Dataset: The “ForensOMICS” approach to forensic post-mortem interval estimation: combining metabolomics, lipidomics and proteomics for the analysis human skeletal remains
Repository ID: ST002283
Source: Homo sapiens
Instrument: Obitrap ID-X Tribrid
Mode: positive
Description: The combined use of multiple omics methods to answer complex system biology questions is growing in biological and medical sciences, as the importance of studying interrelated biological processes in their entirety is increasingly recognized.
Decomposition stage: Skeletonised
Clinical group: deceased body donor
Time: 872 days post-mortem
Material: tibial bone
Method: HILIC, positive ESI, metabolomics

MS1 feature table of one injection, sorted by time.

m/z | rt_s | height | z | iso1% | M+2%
554.0581 | 388 | 1.0e5 | 3 | 64 | -
594.9464 | 388 | 9.8e4 | - | - | -
394.3524 | 388 | 9.5e4 | - | - | -
880.6131 | 388 | 9.1e4 | - | - | -
646.9695 | 388 | 9.0e4 | - | - | -
641.0716 | 388 | 8.9e4 | - | - | -
350.1434 | 388 | 8.9e4 | - | - | -
451.7895 | 388 | 8.5e4 | - | - | -
427.8140 | 388 | 8.5e4 | - | - | -
760.4628 | 388 | 8.2e4 | - | - | -
412.7833 | 388 | 8.1e4 | - | - | -
354.1769 | 388 | 8.0e4 | - | - | -
540.4462 | 388 | 7.7e4 | - | - | -
479.6430 | 388 | 6.9e4 | - | - | -
569.0683 | 388 | 6.8e4 | - | - | -
612.4247 | 388 | 6.8e4 | - | - | -
328.1611 | 388 | 6.7e4 | - | - | -
424.3636 | 388 | 6.6e4 | - | - | -
946.1520 | 388 | 6.5e4 | - | - | -
909.6203 | 388 | 6.2e4 | - | - | -
597.3804 | 388 | 5.7e4 | - | - | -
269.1127 | 390 | 6.2e4 | - | - | -
538.2866 | 390 | 6.1e4 | - | - | -
515.2105 | 391 | 3.2e5 | 1 | 25 | -
159.1489 | 391 | 5.7e4 | - | - | -
173.4585 | 393 | 1.4e5 | - | - | -
537.1925 | 393 | 7.4e4 | - | - | -
475.2182 | 393 | 5.5e4 | - | - | -
126.0546 | 395 | 4.1e5 | - | - | -
229.1541 | 395 | 2.9e5 | 1 | 12 | -
146.1227 | 396 | 1.1e5 | - | - | -
173.4602 | 396 | 3.2e5 | - | - | -
732.4606 | 396 | 1.7e5 | - | - | -
636.4449 | 396 | 9.8e4 | - | - | -
539.3832 | 396 | 9.0e4 | - | - | -
651.4550 | 396 | 7.8e4 | - | - | -
437.2353 | 396 | 7.0e4 | - | - | -
688.9370 | 396 | 6.3e4 | - | - | -
553.0199 | 398 | 1.6e5 | - | - | -
464.6337 | 398 | 1.5e5 | - | - | -
929.5744 | 398 | 9.1e4 | - | - | -
549.0614 | 398 | 8.5e4 | - | - | -
684.4288 | 398 | 7.2e4 | - | - | -
669.7544 | 398 | 7.2e4 | - | - | -
147.1142 | 398 | 5.6e4 | - | - | -
238.0795 | 399 | 5.0e5 | 1 | 8 | -
216.0975 | 399 | 3.0e5 | - | - | -
134.1173 | 400 | 1.1e5 | - | - | -
199.0710 | 401 | 1.8e5 | - | - | -
261.1553 | 401 | 8.2e4 | - | - | -
171.1125 | 401 | 5.6e4 | - | - | -
184.1328 | 402 | 9.5e4 | - | - | -
428.2137 | 402 | 5.7e4 | - | - | -
259.2012 | 403 | 6.3e5 | 1 | 16 | -
858.0997 | 403 | 1.8e5 | - | - | -
479.3088 | 403 | 1.4e5 | - | - | -
734.5203 | 403 | 1.3e5 | - | - | -
433.2835 | 403 | 1.2e5 | - | - | -
508.9936 | 403 | 1.0e5 | - | - | -
554.0588 | 403 | 9.5e4 | - | - | -
636.7792 | 403 | 9.1e4 | - | - | -
666.4679 | 403 | 8.2e4 | - | - | -
173.1281 | 403 | 8.2e4 | - | - | -
578.4134 | 403 | 8.2e4 | - | - | -
754.4736 | 403 | 7.7e4 | - | - | -
773.6167 | 403 | 7.4e4 | - | - | -
665.7954 | 403 | 7.4e4 | - | - | -
597.7505 | 403 | 6.3e4 | - | - | -
761.5478 | 403 | 5.9e4 | - | - | -
173.4580 | 403 | 5.7e4 | - | - | -
423.7767 | 403 | 5.7e4 | - | - | -
585.4438 | 403 | 5.5e4 | - | - | -
159.1489 | 404 | 1.9e5 | - | - | -
245.1603 | 406 | 2.0e5 | - | - | -
173.4596 | 406 | 1.7e5 | - | - | -
160.1329 | 406 | 1.1e5 | - | - | -
344.1450 | 406 | 9.8e4 | - | - | -
343.1609 | 406 | 6.3e4 | - | - | -
179.1175 | 406 | 6.3e4 | - | - | -
549.2659 | 407 | 6.1e5 | 1 | 28 | 6
144.1016 | 407 | 5.8e4 | - | - | -
211.0822 | 408 | 1.4e5 | - | - | -
114.0659 | 408 | 1.3e5 | - | - | -
571.2475 | 408 | 5.9e4 | - | - | -
387.1877 | 408 | 5.8e4 | - | - | -
160.1078 | 408 | 3.5e5 | - | - | -
570.7115 | 408 | 3.5e5 | - | - | -
712.3288 | 408 | 3.3e5 | 1 | 39 | 8
301.8880 | 408 | 1.2e5 | - | - | -
687.6391 | 408 | 1.2e5 | - | - | -
587.7384 | 408 | 9.3e4 | - | - | -
588.7222 | 408 | 6.5e4 | - | - | -
453.7847 | 409 | 4.8e5 | 1 | 13 | -
492.8159 | 409 | 4.2e5 | 1 | 17 | -
489.8059 | 409 | 4.0e5 | - | - | -
512.8213 | 409 | 3.8e5 | 1 | 19 | -
469.7998 | 409 | 2.7e5 | - | - | -
470.8111 | 409 | 2.5e5 | - | - | -
184.9852 | 409 | 2.3e5 | - | - | -
410.7877 | 409 | 2.2e5 | - | - | -
427.8140 | 409 | 1.6e5 | - | - | -
428.7980 | 409 | 1.6e5 | - | - | -
451.7894 | 409 | 9.1e4 | - | - | -
412.7834 | 409 | 8.7e4 | - | - | -
487.8104 | 409 | 8.2e4 | - | - | -
557.2919 | 409 | 8.1e4 | - | - | -
467.8023 | 409 | 7.7e4 | - | - | -
488.8219 | 409 | 7.7e4 | - | - | -
430.7935 | 409 | 6.7e4 | - | - | -
519.7766 | 409 | 5.9e4 | - | - | -
468.8156 | 409 | 5.8e4 | - | - | -
140.9954 | 409 | 9.7e4 | - | - | -
172.1189 | 409 | 8.8e4 | - | - | -
592.1451 | 409 | 6.9e4 | - | - | -
141.9831 | 409 | 5.5e4 | - | - | -
985.4492 | 410 | 1.1e5 | 1 | 60 | -
546.1398 | 410 | 9.3e4 | 1 | 27 | -
515.2104 | 410 | 5.7e5 | 1 | 27 | 5
538.2863 | 410 | 2.1e5 | 1 | 32 | -
537.1923 | 410 | 1.2e5 | 1 | 27 | -
269.1127 | 410 | 1.2e5 | - | - | -
475.2183 | 410 | 7.9e4 | 1 | 38 | -
682.3661 | 411 | 8.3e4 | - | - | -
130.1224 | 411 | 7.1e4 | - | - | -
172.1329 | 412 | 2.4e5 | 1 | 11 | -
126.0547 | 412 | 4.6e5 | - | - | -
289.0602 | 412 | 7.8e4 | - | - | -
154.1085 | 413 | 1.2e5 | - | - | -
302.2069 | 413 | 2.0e5 | 1 | 19 | -
214.1547 | 413 | 5.6e4 | - | - | -
127.0724 | 414 | 1.4e5 | - | - | -
770.4827 | 414 | 6.2e4 | - | - | -
769.4804 | 414 | 5.9e4 | - | - | -
171.1125 | 414 | 5.8e4 | - | - | -
269.2106 | 414 | 5.5e4 | - | - | -
982.5545 | 414 | 5.9e4 | 1 | 75 | -
132.1016 | 415 | 1.2e5 | - | - | -
489.8060 | 416 | 5.0e5 | 1 | 7 | -
470.8112 | 416 | 2.7e5 | - | - | -
469.7998 | 416 | 2.5e5 | - | - | -
570.7117 | 416 | 2.4e5 | 1 | 16 | -
428.7981 | 416 | 1.5e5 | - | - | -
427.8140 | 416 | 1.5e5 | - | - | -
488.8217 | 416 | 1.0e5 | - | - | -
412.7834 | 416 | 7.6e4 | - | - | -
180.1016 | 416 | 6.8e4 | - | - | -
451.8142 | 416 | 6.5e4 | - | - | -
791.5585 | 418 | 4.1e5 | - | - | -
755.5298 | 418 | 3.4e5 | - | - | -
505.3893 | 418 | 2.9e5 | - | - | -
188.1278 | 418 | 2.6e5 | 1 | 9 | -
813.5712 | 418 | 2.5e5 | 1 | 50 | -
638.4703 | 418 | 2.2e5 | - | - | -
709.9461 | 418 | 1.6e5 | - | - | -
799.5555 | 418 | 1.6e5 | 2 | 79 | -
712.5071 | 418 | 1.4e5 | - | - | -
491.3736 | 418 | 1.4e5 | - | - | -
622.1032 | 418 | 1.3e5 | - | - | -
879.6102 | 418 | 1.3e5 | 2 | 97 | -
602.4415 | 418 | 1.2e5 | - | - | -
288.1661 | 418 | 1.1e5 | - | - | -
592.7534 | 418 | 1.1e5 | - | - | -
901.6235 | 418 | 1.0e5 | - | - | -
822.0715 | 418 | 9.0e4 | - | - | -
539.0487 | 418 | 8.8e4 | - | - | -
638.9723 | 418 | 8.3e4 | - | - | -
469.3601 | 418 | 8.2e4 | - | - | -
858.6014 | 418 | 8.2e4 | - | - | -
708.5101 | 418 | 7.6e4 | - | - | -
173.4619 | 418 | 7.3e4 | - | - | -
568.3987 | 418 | 7.1e4 | - | - | -
695.5096 | 418 | 6.7e4 | 2 | 51 | -
142.1223 | 418 | 6.3e4 | - | - | -
536.4025 | 418 | 6.2e4 | - | - | -
399.1987 | 418 | 6.1e4 | - | - | -
713.0096 | 418 | 5.9e4 | - | - | -
877.6632 | 418 | 5.6e4 | - | - | -
607.4575 | 418 | 5.5e4 | - | - | -
468.8159 | 419 | 5.5e4 | - | - | -
492.8159 | 420 | 4.9e5 | 1 | 14 | -
512.8214 | 420 | 4.7e5 | 1 | 13 | -
453.7848 | 420 | 4.3e5 | - | - | -
184.9851 | 420 | 3.0e5 | - | - | -
410.7878 | 420 | 1.9e5 | - | - | -
139.9876 | 420 | 1.7e5 | - | - | -
186.9806 | 420 | 1.2e5 | - | - | -
510.8258 | 420 | 1.1e5 | - | - | -
143.9587 | 420 | 9.3e4 | - | - | -
487.8104 | 420 | 9.0e4 | - | - | -
451.7896 | 420 | 8.8e4 | - | - | -
161.9693 | 420 | 6.7e4 | - | - | -
124.0866 | 420 | 7.9e4 | - | - | -
173.4589 | 422 | 1.1e5 | - | - | -
132.1128 | 422 | 7.4e4 | - | - | -
178.1434 | 422 | 4.2e5 | 1 | 9 | -
197.1393 | 422 | 2.5e5 | 1 | 10 | -
141.9583 | 422 | 1.5e5 | - | - | -
525.2659 | 422 | 6.3e4 | - | - | -
155.0812 | 422 | 5.4e4 | - | - | -
297.2167 | 423 | 8.7e4 | - | - | -
